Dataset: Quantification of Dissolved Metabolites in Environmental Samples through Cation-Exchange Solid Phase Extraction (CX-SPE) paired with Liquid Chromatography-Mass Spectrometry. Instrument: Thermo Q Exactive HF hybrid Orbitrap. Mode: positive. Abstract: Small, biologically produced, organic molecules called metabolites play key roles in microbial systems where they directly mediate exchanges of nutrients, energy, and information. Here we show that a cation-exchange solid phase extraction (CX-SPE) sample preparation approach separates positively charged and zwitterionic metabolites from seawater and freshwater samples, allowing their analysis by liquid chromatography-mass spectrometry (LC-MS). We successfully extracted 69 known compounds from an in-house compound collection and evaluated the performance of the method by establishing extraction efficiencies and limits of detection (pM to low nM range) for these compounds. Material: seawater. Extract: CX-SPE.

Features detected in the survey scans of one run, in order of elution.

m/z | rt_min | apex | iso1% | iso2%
204.979 | 12.78 | 2.8e4 | - | -
400.093 | 12.79 | 4.5e4 | - | -
355.020 | 12.79 | 2.8e4 | - | -
352.928 | 12.79 | 1.8e4 | - | -
383.010 | 12.79 | 1.8e4 | - | -
244.971 | 12.79 | 1.6e4 | - | -
404.992 | 12.79 | 1.5e4 | - | -
522.203 | 12.79 | 1.5e4 | - | -
127.025 | 12.81 | 7.8e4 | - | -
238.976 | 12.81 | 7.0e4 | - | -
278.969 | 12.81 | 2.0e4 | - | -
172.024 | 12.81 | 1.8e4 | - | -
422.074 | 12.81 | 1.5e4 | - | -
294.969 | 12.82 | 6.1e4 | - | -
334.962 | 12.82 | 2.6e4 | - | -
286.956 | 12.84 | 1.9e4 | - | -
428.082 | 12.84 | 1.8e4 | - | -
115.123 | 12.86 | 3.7e4 | - | -
195.013 | 12.86 | 2.3e4 | - | -
180.982 | 12.86 | 1.6e4 | - | -
191.018 | 12.86 | 1.4e4 | - | -
452.322 | 12.87 | 1.6e4 | - | -
400.933 | 12.87 | 1.4e4 | - | -
184.980 | 12.89 | 1.4e4 | - | -
362.023 | 13.02 | 5.5e4 | - | -
378.862 | 13.06 | 1.7e4 | - | -
112.062 | 13.07 | 4.5e4 | - | -
314.017 | 13.07 | 3.2e4 | - | -
374.029 | 13.07 | 1.8e4 | - | -
70.041 | 13.07 | 1.8e4 | - | -
424.024 | 13.07 | 1.8e4 | - | -
352.047 | 13.07 | 1.8e4 | - | -
120.081 | 13.07 | 1.7e4 | - | -
97.051 | 13.07 | 1.6e4 | - | -
139.075 | 13.07 | 1.5e4 | - | -
134.096 | 13.07 | 1.5e4 | - | -
336.862 | 13.09 | 1.6e4 | - | -
397.398 | 13.09 | 1.4e4 | - | -
98.097 | 13.16 | 1.4e4 | - | -
210.930 | 13.22 | 1.7e4 | - | -
